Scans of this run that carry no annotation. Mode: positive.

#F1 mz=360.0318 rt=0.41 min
132.103 | 874; 133.034 | 929; 136.081 | 1584; 148.052 | 1803; 152.058 | 2350; 165.036 | 929; 184.072 | 3361; 215.018 | 1584; 309.090 | 1066; 360.030 | 9999

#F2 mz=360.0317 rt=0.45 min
152.056 | 8114; 163.070 | 1008; 181.133 | 956; 182.082 | 1085; 187.983 | 956; 207.997 | 982; 215.129 | 982; 341.006 | 1395; 353.029 | 1008; 360.035 | 9999

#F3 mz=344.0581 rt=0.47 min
97.027 | 709; 123.051 | 494; 136.062 | 9901; 163.117 | 494; 170.045 | 1268; 175.146 | 511; 215.014 | 2470; 299.002 | 527; 325.296 | 511; 344.060 | 9999

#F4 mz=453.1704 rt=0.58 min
86.095 | 2145; 132.100 | 8510; 194.045 | 1848; 212.055 | 1481; 240.047 | 1460; 258.058 | 2178; 276.071 | 1783; 286.054 | 1224; 304.067 | 2783; 322.076 | 9999

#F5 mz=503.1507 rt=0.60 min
123.043 | 687; 136.075 | 1969; 165.054 | 3459; 182.054 | 718; 182.081 | 9999; 183.084 | 1174; 212.052 | 1050; 258.061 | 618; 304.062 | 1390; 322.074 | 4855

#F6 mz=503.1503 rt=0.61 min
130.049 | 1473; 136.074 | 3508; 165.056 | 1940; 182.080 | 9999; 184.073 | 1437; 194.044 | 1100; 258.058 | 1063; 286.057 | 1288; 304.067 | 1959; 322.075 | 4440

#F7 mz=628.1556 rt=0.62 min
130.048 | 2005; 148.060 | 8608; 194.039 | 1864; 258.056 | 1966; 276.072 | 2055; 304.067 | 1889; 305.098 | 9770; 322.077 | 9999; 327.076 | 2553; 613.165 | 4841

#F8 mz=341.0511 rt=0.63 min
130.048 | 2785; 132.100 | 4150; 194.044 | 5820; 212.055 | 5346; 215.019 | 4094; 258.060 | 4289; 276.070 | 3703; 304.067 | 3008; 322.076 | 9999; 341.050 | 6406

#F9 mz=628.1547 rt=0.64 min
130.049 | 1670; 148.059 | 8837; 231.042 | 2047; 240.048 | 1689; 258.061 | 1977; 305.097 | 9999; 306.104 | 1859; 322.075 | 8935; 613.155 | 7236; 614.160 | 1988

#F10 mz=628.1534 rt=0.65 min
130.049 | 2324; 148.060 | 8236; 231.041 | 2561; 258.060 | 2739; 305.096 | 9999; 307.089 | 2087; 322.076 | 7753; 327.080 | 2859; 355.078 | 1504; 613.163 | 5805

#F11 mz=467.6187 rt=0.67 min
130.050 | 4465; 212.055 | 4096; 231.043 | 5444; 258.060 | 2396; 276.072 | 2048; 286.055 | 1743; 304.066 | 3398; 307.083 | 2920; 322.075 | 9999; 355.074 | 2744

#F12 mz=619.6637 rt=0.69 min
130.049 | 4973; 148.060 | 8183; 178.037 | 2262; 231.045 | 4917; 305.096 | 9496; 306.109 | 3296; 355.075 | 5893; 613.156 | 9999; 614.161 | 3100; 616.163 | 2541

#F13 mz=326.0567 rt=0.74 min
85.046 | 1017; 136.062 | 1808; 178.046 | 1384; 225.978 | 961; 226.201 | 1074; 232.058 | 1017; 241.963 | 961; 247.225 | 1045; 285.892 | 1045; 326.057 | 9999

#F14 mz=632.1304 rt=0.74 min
131.049 | 6811; 152.056 | 7802; 179.053 | 5165; 203.046 | 5932; 231.046 | 9120; 233.001 | 5825; 296.078 | 4724; 312.046 | 5932; 613.161 | 9999; 614.164 | 5385

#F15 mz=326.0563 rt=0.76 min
112.054 | 1294; 157.034 | 947; 174.007 | 1388; 237.002 | 978; 239.062 | 1230; 244.026 | 1514; 271.022 | 978; 288.066 | 947; 290.058 | 947; 326.055 | 9999

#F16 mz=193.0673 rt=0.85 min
88.021 | 1302; 97.029 | 1276; 132.956 | 1588; 136.061 | 9896; 146.959 | 1094; 164.984 | 2187; 170.066 | 9999; 171.061 | 1484; 174.968 | 2213; 193.068 | 2500

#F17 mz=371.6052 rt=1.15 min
76.038 | 2500; 84.044 | 4152; 130.047 | 8642; 168.063 | 1991; 181.059 | 2203; 231.046 | 3855; 236.971 | 2160; 307.078 | 9999; 334.092 | 2839; 335.083 | 2457

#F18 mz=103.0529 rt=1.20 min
84.955 | 1725; 103.054 | 9999

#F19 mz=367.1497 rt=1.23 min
144.081 | 1459; 156.082 | 1230; 168.078 | 1089; 182.056 | 1266; 230.084 | 1968; 231.087 | 1037; 247.107 | 2619; 332.106 | 1459; 349.142 | 1142; 367.151 | 9999

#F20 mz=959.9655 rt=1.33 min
146.167 | 911; 247.130 | 788; 525.898 | 665; 544.898 | 788; 825.074 | 862; 829.276 | 813; 864.939 | 788; 957.964 | 1355; 958.021 | 1723; 959.960 | 9999

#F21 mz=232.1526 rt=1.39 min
85.029 | 857; 116.987 | 1000; 132.959 | 1036; 136.931 | 1107; 140.927 | 1393; 145.035 | 1178; 155.065 | 1000; 208.970 | 1357; 215.977 | 893; 232.156 | 9999

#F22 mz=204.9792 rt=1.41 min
98.978 | 4389; 116.986 | 1854; 132.957 | 1999; 136.084 | 1805; 139.988 | 1268; 143.996 | 1610; 150.966 | 2292; 174.017 | 1268; 176.988 | 9999; 194.993 | 1512

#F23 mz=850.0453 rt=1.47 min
136.057 | 563; 252.076 | 785; 503.957 | 665; 657.141 | 682; 675.972 | 904; 808.000 | 9999; 809.019 | 2729; 809.385 | 597; 810.017 | 716; 850.046 | 5322

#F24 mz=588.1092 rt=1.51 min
97.027 | 668; 136.060 | 9999; 137.062 | 964; 232.083 | 1009; 348.070 | 1468; 428.037 | 1914; 499.537 | 727; 524.057 | 2062; 542.068 | 2167; 588.112 | 5517

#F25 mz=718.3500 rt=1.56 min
129.103 | 996; 177.105 | 531; 196.110 | 400; 252.072 | 3061; 464.081 | 1795; 611.807 | 441; 652.338 | 424; 668.821 | 490; 715.798 | 424; 718.350 | 9999

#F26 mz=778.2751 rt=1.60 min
231.100 | 1053; 241.083 | 2137; 244.091 | 2025; 252.069 | 1435; 259.094 | 1212; 355.115 | 1148; 464.083 | 2568; 484.164 | 1451; 502.184 | 1148; 778.273 | 9999

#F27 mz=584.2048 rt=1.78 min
136.060 | 1105; 147.057 | 1131; 177.034 | 990; 177.104 | 857; 231.043 | 1759; 258.144 | 2210; 325.097 | 5126; 326.102 | 937; 454.141 | 3696; 584.204 | 9999

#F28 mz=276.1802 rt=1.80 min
86.095 | 755; 102.055 | 796; 104.052 | 857; 116.071 | 714; 129.105 | 837; 157.130 | 735; 187.212 | 857; 240.222 | 796; 242.198 | 857; 276.179 | 9999

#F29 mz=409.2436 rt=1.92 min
84.079 | 1745; 86.097 | 9999; 189.121 | 4729; 213.133 | 1936; 243.143 | 1714; 315.185 | 2158; 330.174 | 1809; 342.212 | 1587; 407.247 | 1745; 409.250 | 1555

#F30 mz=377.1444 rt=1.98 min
200.087 | 1781; 226.090 | 1553; 242.128 | 1734; 243.086 | 3059; 247.001 | 1689; 318.178 | 1918; 341.185 | 1553; 363.716 | 1734; 375.124 | 2329; 377.147 | 9999

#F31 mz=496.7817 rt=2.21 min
84.081 | 854; 86.096 | 1025; 120.078 | 1623; 129.104 | 1424; 141.104 | 1396; 245.184 | 769; 261.104 | 1324; 447.246 | 798; 495.280 | 1282; 496.783 | 9999

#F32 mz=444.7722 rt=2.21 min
86.097 | 4658; 128.104 | 2084; 147.076 | 3144; 147.111 | 3371; 173.095 | 2235; 173.126 | 9999; 174.132 | 2614; 183.113 | 2917; 201.126 | 5190; 444.768 | 5532

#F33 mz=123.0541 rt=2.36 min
113.968 | 961; 115.944 | 546; 123.052 | 9999

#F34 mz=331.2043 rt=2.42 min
132.008 | 669; 210.184 | 1660; 211.192 | 806; 212.194 | 508; 251.142 | 1003; 263.148 | 558; 268.169 | 1982; 286.186 | 1338; 314.174 | 942; 331.204 | 9999

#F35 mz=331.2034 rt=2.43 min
128.117 | 400; 210.183 | 1540; 233.134 | 470; 252.156 | 370; 268.173 | 710; 285.194 | 470; 286.185 | 480; 314.172 | 830; 315.180 | 440; 331.204 | 9999

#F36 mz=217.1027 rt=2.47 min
116.982 | 858; 120.069 | 1065; 155.975 | 740; 171.114 | 858; 192.965 | 621; 194.013 | 710; 198.902 | 592; 201.095 | 562; 204.055 | 1036; 217.106 | 9999

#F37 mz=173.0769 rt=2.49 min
84.957 | 906; 125.965 | 1056; 129.100 | 792; 131.927 | 3056; 146.994 | 1170; 149.922 | 830; 149.940 | 1434; 155.978 | 1245; 171.088 | 1283; 173.077 | 9999

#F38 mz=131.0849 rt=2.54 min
86.098 | 1806; 87.042 | 903; 90.053 | 1032; 112.989 | 419; 113.962 | 2225; 121.009 | 355; 128.064 | 903; 131.084 | 9999

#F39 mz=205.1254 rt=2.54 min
85.068 | 1250; 107.080 | 972; 121.017 | 1250; 127.093 | 1019; 129.986 | 1944; 158.032 | 1389; 159.112 | 1250; 174.090 | 1296; 187.114 | 1157; 205.122 | 9999

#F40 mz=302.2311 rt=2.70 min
85.028 | 9999; 139.099 | 3449; 165.006 | 3449; 173.046 | 3564; 194.951 | 2990; 207.004 | 2990; 268.965 | 2990; 277.881 | 3679; 297.868 | 3449; 300.235 | 4484

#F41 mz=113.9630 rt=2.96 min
89.962 | 1014; 90.947 | 1992; 109.011 | 1811; 111.013 | 1196; 111.035 | 797; 113.963 | 9999

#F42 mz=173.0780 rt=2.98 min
90.901 | 465; 90.977 | 523; 109.099 | 485; 129.059 | 485; 130.928 | 601; 131.929 | 833; 149.936 | 853; 149.956 | 562; 167.950 | 950; 173.078 | 9999

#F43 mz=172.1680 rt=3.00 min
83.047 | 340; 128.986 | 373; 131.932 | 424; 142.123 | 356; 147.947 | 407; 148.017 | 407; 149.939 | 272; 150.023 | 849; 163.109 | 424; 172.167 | 9999

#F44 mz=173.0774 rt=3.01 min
92.904 | 1365; 114.056 | 924; 131.928 | 2771; 131.973 | 2089; 149.938 | 2851; 149.983 | 884; 150.023 | 1365; 155.972 | 1164; 167.947 | 1647; 173.077 | 9999

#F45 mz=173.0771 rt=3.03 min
100.072 | 833; 115.992 | 469; 130.122 | 833; 131.928 | 3437; 132.002 | 781; 150.013 | 1276; 154.992 | 495; 156.072 | 937; 167.950 | 729; 173.077 | 9999

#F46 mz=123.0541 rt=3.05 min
80.049 | 562; 81.066 | 820; 108.957 | 492; 113.966 | 1428; 123.052 | 9999

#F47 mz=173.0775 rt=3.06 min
130.157 | 767; 131.930 | 1564; 132.954 | 590; 149.941 | 2478; 149.997 | 619; 154.949 | 708; 155.968 | 1268; 173.079 | 9999

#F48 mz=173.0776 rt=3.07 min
91.903 | 1070; 129.066 | 812; 132.002 | 775; 148.976 | 886; 149.939 | 2988; 150.009 | 812; 154.955 | 812; 155.973 | 1107; 167.948 | 775; 173.079 | 9999

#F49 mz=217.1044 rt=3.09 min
116.987 | 760; 155.978 | 821; 169.012 | 851; 169.985 | 1064; 179.021 | 881; 182.121 | 1094; 193.961 | 912; 204.950 | 881; 206.069 | 851; 217.103 | 9999

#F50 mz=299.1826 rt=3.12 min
86.098 | 579; 98.103 | 519; 117.063 | 539; 119.083 | 679; 156.090 | 638; 259.127 | 1098; 281.830 | 659; 282.158 | 499; 290.122 | 699; 299.182 | 9999

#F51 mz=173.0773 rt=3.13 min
105.071 | 897; 125.961 | 965; 131.926 | 1207; 133.926 | 1310; 149.943 | 828; 153.956 | 862; 157.048 | 931; 167.951 | 1655; 168.983 | 828; 173.078 | 9999

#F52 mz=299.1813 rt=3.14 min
97.099 | 5881; 99.080 | 7061; 193.972 | 5492; 197.089 | 9999; 225.182 | 5687; 234.032 | 5687; 279.234 | 8825; 281.200 | 6471; 283.115 | 6076; 283.151 | 6276

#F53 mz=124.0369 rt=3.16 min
113.962 | 1767; 124.039 | 9999

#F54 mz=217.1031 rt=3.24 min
129.980 | 879; 133.930 | 997; 151.937 | 1936; 153.130 | 645; 169.098 | 997; 172.040 | 499; 174.986 | 586; 192.963 | 586; 215.040 | 528; 217.103 | 9999

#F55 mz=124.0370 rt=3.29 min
78.032 | 3047; 80.047 | 2381; 113.965 | 2857; 124.036 | 9999

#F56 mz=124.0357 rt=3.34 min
107.058 | 4341; 124.038 | 9999

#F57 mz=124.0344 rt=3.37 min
80.045 | 9999; 96.045 | 5294

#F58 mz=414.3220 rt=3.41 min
76.037 | 729; 85.026 | 1438; 119.082 | 1588; 144.099 | 687; 208.913 | 751; 215.098 | 687; 218.194 | 644; 393.123 | 665; 412.317 | 901; 414.322 | 9999

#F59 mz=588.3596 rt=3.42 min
145.063 | 2585; 268.226 | 3745; 304.119 | 2510; 321.140 | 3557; 354.284 | 2622; 355.262 | 3444; 465.300 | 2734; 483.311 | 9999; 571.347 | 3894; 588.366 | 7641

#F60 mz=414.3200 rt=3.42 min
76.038 | 1120; 85.027 | 3745; 119.082 | 4980; 135.033 | 965; 265.019 | 1158; 279.110 | 1158; 286.012 | 1544; 357.759 | 965; 366.012 | 965; 414.318 | 9999

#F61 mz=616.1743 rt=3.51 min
437.185 | 689; 437.262 | 459; 497.080 | 471; 498.147 | 2066; 499.159 | 987; 557.161 | 4179; 558.171 | 1803; 592.254 | 448; 614.180 | 976; 616.175 | 9999

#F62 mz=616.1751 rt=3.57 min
204.090 | 617; 437.199 | 734; 484.127 | 676; 497.136 | 676; 498.151 | 3010; 499.142 | 778; 557.159 | 3701; 558.161 | 1131; 559.160 | 690; 616.174 | 9999

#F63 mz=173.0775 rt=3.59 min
86.095 | 803; 87.044 | 1205; 95.074 | 1164; 131.921 | 803; 133.931 | 803; 139.018 | 1084; 142.953 | 1164; 149.935 | 1606; 158.976 | 923; 173.076 | 9999

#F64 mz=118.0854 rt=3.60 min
115.053 | 640; 118.086 | 9999

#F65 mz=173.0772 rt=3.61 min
83.931 | 751; 87.046 | 1141; 130.096 | 871; 131.931 | 1711; 132.085 | 601; 149.937 | 2132; 154.973 | 871; 158.081 | 630; 167.977 | 931; 173.077 | 9999

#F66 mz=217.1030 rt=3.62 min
100.006 | 933; 102.969 | 991; 150.956 | 612; 155.968 | 729; 161.094 | 729; 174.901 | 729; 193.958 | 1020; 198.049 | 933; 200.071 | 962; 217.103 | 9999

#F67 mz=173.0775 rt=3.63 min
111.986 | 407; 113.940 | 542; 115.963 | 508; 131.086 | 779; 131.925 | 1627; 132.888 | 508; 133.929 | 1152; 149.941 | 4475; 149.962 | 746; 173.076 | 9999

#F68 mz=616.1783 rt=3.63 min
352.960 | 705; 461.751 | 577; 498.144 | 978; 499.142 | 753; 501.053 | 833; 555.178 | 529; 557.165 | 5610; 558.157 | 753; 614.193 | 577; 616.173 | 9999

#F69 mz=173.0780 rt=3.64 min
108.955 | 1072; 143.974 | 519; 149.022 | 1177; 149.937 | 1937; 151.969 | 831; 154.966 | 692; 167.952 | 1003; 173.077 | 9999

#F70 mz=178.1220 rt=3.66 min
152.948 | 863; 153.975 | 1098; 161.962 | 549; 178.124 | 9999

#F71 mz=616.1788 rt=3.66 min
355.964 | 857; 497.142 | 857; 498.106 | 790; 498.146 | 4785; 499.153 | 1489; 557.168 | 2483; 558.164 | 970; 587.198 | 948; 614.177 | 857; 616.175 | 9999

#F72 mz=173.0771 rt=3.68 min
131.926 | 610; 149.984 | 1390; 150.010 | 881; 150.967 | 814; 153.958 | 949; 169.021 | 1254; 173.077 | 9999

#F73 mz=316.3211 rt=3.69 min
86.097 | 649; 106.088 | 619; 136.068 | 1033; 166.945 | 737; 202.954 | 619; 208.864 | 767; 215.097 | 737; 282.966 | 944; 301.034 | 856; 316.325 | 9999

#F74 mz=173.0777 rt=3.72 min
131.905 | 643; 142.969 | 1004; 149.939 | 1366; 150.939 | 643; 150.969 | 1326; 152.195 | 522; 155.974 | 1205; 167.973 | 843; 173.078 | 9999

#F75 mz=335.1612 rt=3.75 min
80.947 | 1308; 83.019 | 1121; 135.084 | 1963; 171.141 | 1636; 282.838 | 1355; 285.162 | 2336; 292.984 | 1215; 314.017 | 1495; 326.176 | 1963; 335.158 | 9999

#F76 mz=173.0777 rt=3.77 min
125.965 | 960; 131.940 | 1720; 141.065 | 1400; 142.967 | 1040; 147.978 | 1160; 150.012 | 1160; 150.967 | 960; 155.974 | 1200; 165.970 | 1160; 173.080 | 9999

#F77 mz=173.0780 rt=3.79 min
81.068 | 566; 131.930 | 535; 149.942 | 597; 150.017 | 881; 153.963 | 691; 154.966 | 975; 155.108 | 881; 155.973 | 881; 167.953 | 1666; 173.079 | 9999

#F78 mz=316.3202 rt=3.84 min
88.076 | 1234; 135.001 | 1518; 143.113 | 886; 167.044 | 823; 171.963 | 1076; 178.935 | 791; 179.105 | 981; 281.248 | 1424; 297.286 | 886; 316.322 | 9999

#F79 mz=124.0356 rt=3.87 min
80.049 | 4462; 90.944 | 1735; 101.090 | 2480; 113.967 | 1652; 120.998 | 2314; 124.036 | 9999

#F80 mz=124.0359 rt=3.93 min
80.051 | 9999

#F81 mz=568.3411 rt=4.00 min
117.069 | 434; 184.072 | 9999; 185.075 | 784; 282.063 | 410; 311.237 | 410; 385.273 | 1544; 566.327 | 941; 568.343 | 5717

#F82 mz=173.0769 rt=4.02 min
127.053 | 454; 129.071 | 666; 131.999 | 1091; 149.935 | 970; 150.011 | 576; 150.967 | 970; 153.960 | 818; 154.958 | 1030; 155.103 | 454; 173.077 | 9999

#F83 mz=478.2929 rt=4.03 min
147.115 | 1167; 184.073 | 1642; 196.946 | 1350; 304.015 | 1460; 337.271 | 5034; 338.278 | 1460; 363.311 | 1204; 418.265 | 1204; 460.285 | 4087; 478.298 | 9999

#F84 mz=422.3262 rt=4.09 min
85.027 | 2820; 159.108 | 394; 161.130 | 536; 213.109 | 536; 219.189 | 551; 345.082 | 425; 356.987 | 630; 358.086 | 520; 400.855 | 456; 422.329 | 9999

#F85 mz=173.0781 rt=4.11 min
129.986 | 959; 130.098 | 805; 130.939 | 619; 132.001 | 712; 147.000 | 681; 149.939 | 1022; 150.011 | 898; 162.073 | 991; 167.946 | 898; 173.078 | 9999

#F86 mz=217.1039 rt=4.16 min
121.098 | 1078; 136.901 | 850; 151.937 | 686; 158.010 | 850; 174.953 | 1503; 174.986 | 2026; 191.994 | 948; 204.085 | 751; 217.103 | 9999

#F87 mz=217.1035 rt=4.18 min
95.047 | 980; 133.926 | 817; 135.926 | 1111; 139.997 | 817; 165.993 | 686; 174.945 | 686; 175.070 | 719; 200.044 | 719; 213.078 | 1144; 217.103 | 9999

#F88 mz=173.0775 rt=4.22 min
89.055 | 975; 100.896 | 903; 127.147 | 758; 131.031 | 1047; 143.968 | 433; 149.002 | 867; 149.908 | 758; 153.961 | 758; 154.964 | 1263; 173.078 | 9999

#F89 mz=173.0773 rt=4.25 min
125.964 | 839; 131.924 | 1084; 132.944 | 1363; 132.981 | 874; 133.967 | 839; 150.012 | 804; 151.939 | 1783; 155.971 | 874; 170.001 | 1573; 173.076 | 9999

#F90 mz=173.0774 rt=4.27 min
104.992 | 1054; 115.091 | 867; 131.929 | 1100; 131.948 | 492; 142.967 | 468; 151.941 | 586; 155.974 | 726; 167.969 | 679; 169.992 | 492; 173.078 | 9999

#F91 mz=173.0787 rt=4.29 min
115.930 | 652; 117.972 | 1051; 118.943 | 1232; 135.923 | 797; 135.987 | 870; 148.968 | 942; 149.957 | 1268; 150.971 | 870; 157.918 | 870; 173.077 | 9999

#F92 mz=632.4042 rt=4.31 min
101.072 | 1770; 166.049 | 2700; 200.100 | 3715; 278.125 | 2124; 294.147 | 2124; 295.142 | 2080; 339.261 | 1903; 439.337 | 2035; 467.314 | 4689; 632.402 | 9999

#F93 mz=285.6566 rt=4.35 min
104.103 | 5659; 118.918 | 9999; 136.930 | 4472; 184.073 | 5527; 210.970 | 5790; 240.101 | 7631; 267.869 | 4343; 276.336 | 4472; 276.875 | 4868; 279.741 | 4211

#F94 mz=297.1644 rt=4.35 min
95.085 | 8676; 237.993 | 7709; 239.232 | 7109; 240.094 | 8432; 256.008 | 9999; 270.968 | 7953; 274.014 | 6503; 277.153 | 7592; 285.139 | 7709; 294.141 | 6386

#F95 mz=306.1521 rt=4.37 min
159.001 | 6601; 184.059 | 5600; 197.046 | 7997; 239.233 | 9999; 267.882 | 5800; 284.130 | 7597; 286.157 | 5600; 286.229 | 5800; 304.189 | 6801; 304.293 | 8998

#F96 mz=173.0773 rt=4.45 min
125.963 | 1761; 126.970 | 623; 131.935 | 2114; 132.953 | 759; 141.977 | 704; 149.938 | 569; 151.928 | 569; 153.978 | 813; 156.086 | 786; 173.076 | 9999

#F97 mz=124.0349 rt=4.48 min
83.061 | 9490; 84.950 | 4617; 113.962 | 9999; 115.970 | 6413; 116.972 | 9999

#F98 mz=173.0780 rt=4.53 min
90.947 | 1163; 114.056 | 775; 133.927 | 581; 138.978 | 1085; 145.955 | 930; 149.931 | 620; 152.088 | 737; 167.973 | 1783; 173.079 | 9999

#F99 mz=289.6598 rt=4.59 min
95.086 | 4321; 97.099 | 2627; 184.072 | 7626; 199.933 | 3220; 214.941 | 3559; 215.942 | 2712; 223.995 | 3474; 240.100 | 9999; 256.005 | 4321; 265.257 | 3134

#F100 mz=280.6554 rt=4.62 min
103.075 | 6591; 149.012 | 7045; 172.948 | 7729; 178.994 | 8183; 210.947 | 6137; 224.096 | 9999; 238.937 | 6816; 257.898 | 6137; 263.151 | 7270; 265.159 | 6591

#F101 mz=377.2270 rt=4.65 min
81.069 | 812; 134.008 | 969; 137.105 | 969; 180.138 | 785; 184.074 | 9999; 185.073 | 812; 197.109 | 759; 314.926 | 759; 352.824 | 837; 377.227 | 7592

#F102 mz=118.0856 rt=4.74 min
94.942 | 709; 118.087 | 9999

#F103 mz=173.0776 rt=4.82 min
98.102 | 673; 113.939 | 409; 129.070 | 760; 132.886 | 906; 137.135 | 731; 142.066 | 702; 145.050 | 643; 146.995 | 1550; 149.946 | 409; 173.077 | 9999

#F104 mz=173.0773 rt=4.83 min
118.907 | 594; 126.962 | 726; 128.113 | 1155; 131.950 | 858; 149.947 | 759; 150.010 | 792; 150.967 | 792; 159.058 | 1188; 167.948 | 1089; 173.078 | 9999

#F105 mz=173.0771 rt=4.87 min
115.076 | 1124; 131.951 | 1722; 132.954 | 899; 155.067 | 1124; 167.972 | 1048; 171.147 | 899; 173.077 | 9999

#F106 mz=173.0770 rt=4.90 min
90.904 | 765; 116.071 | 935; 129.103 | 963; 132.012 | 1048; 133.018 | 765; 149.937 | 1246; 149.966 | 821; 153.946 | 793; 167.952 | 906; 173.078 | 9999

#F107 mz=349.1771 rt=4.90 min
142.031 | 1128; 173.938 | 975; 174.965 | 793; 181.064 | 975; 260.984 | 823; 264.903 | 793; 314.853 | 854; 331.008 | 793; 347.037 | 732; 349.176 | 9999

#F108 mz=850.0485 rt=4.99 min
86.096 | 1566; 292.112 | 1566; 299.929 | 2088; 342.198 | 1887; 347.357 | 1526; 386.744 | 1647; 394.186 | 1847; 808.008 | 9999; 816.099 | 2048; 850.046 | 4497

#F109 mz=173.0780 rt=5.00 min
112.956 | 686; 131.927 | 588; 148.950 | 662; 149.096 | 539; 149.941 | 441; 151.974 | 294; 155.993 | 319; 161.074 | 980; 173.077 | 9999

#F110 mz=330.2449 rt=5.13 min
81.069 | 787; 152.058 | 955; 215.932 | 927; 226.251 | 1377; 240.097 | 787; 281.929 | 759; 286.982 | 843; 300.159 | 871; 313.225 | 1293; 330.245 | 9999

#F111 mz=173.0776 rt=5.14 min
132.957 | 659; 133.932 | 539; 137.061 | 688; 148.975 | 629; 149.941 | 1616; 150.934 | 718; 154.043 | 1616; 163.984 | 808; 167.969 | 688; 173.077 | 9999

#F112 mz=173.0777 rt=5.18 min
102.948 | 1075; 112.955 | 572; 116.985 | 481; 127.973 | 595; 131.935 | 435; 133.928 | 549; 149.951 | 1144; 150.012 | 641; 150.967 | 641; 173.076 | 9999

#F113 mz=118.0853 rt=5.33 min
117.070 | 2942; 117.101 | 1000; 117.958 | 1382; 118.085 | 9999

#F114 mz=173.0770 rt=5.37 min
74.931 | 648; 131.928 | 887; 131.970 | 956; 137.961 | 819; 139.941 | 853; 148.972 | 922; 153.945 | 1024; 154.968 | 819; 155.978 | 1092; 173.077 | 9999

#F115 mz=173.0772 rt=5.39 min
87.045 | 1366; 97.990 | 1171; 131.930 | 1854; 137.010 | 1366; 144.973 | 829; 148.944 | 1171; 148.977 | 1024; 149.962 | 1366; 154.964 | 1171; 173.076 | 9999

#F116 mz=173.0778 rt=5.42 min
137.964 | 1164; 139.983 | 1164; 143.086 | 1207; 149.937 | 1293; 150.899 | 1337; 151.942 | 1422; 153.980 | 1120; 154.967 | 1293; 167.973 | 2026; 173.076 | 9999

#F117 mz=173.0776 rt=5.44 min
130.071 | 563; 131.931 | 1211; 133.929 | 676; 136.075 | 366; 143.002 | 732; 146.108 | 535; 149.936 | 479; 149.959 | 676; 165.968 | 535; 173.077 | 9999

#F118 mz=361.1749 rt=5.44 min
192.959 | 748; 201.073 | 696; 285.192 | 696; 311.135 | 721; 320.145 | 850; 327.391 | 928; 329.158 | 1315; 332.974 | 825; 359.284 | 773; 361.175 | 9999

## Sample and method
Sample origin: Mus musculus
Acquired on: maXis
Run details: health: autism spectrum disorder model
Title: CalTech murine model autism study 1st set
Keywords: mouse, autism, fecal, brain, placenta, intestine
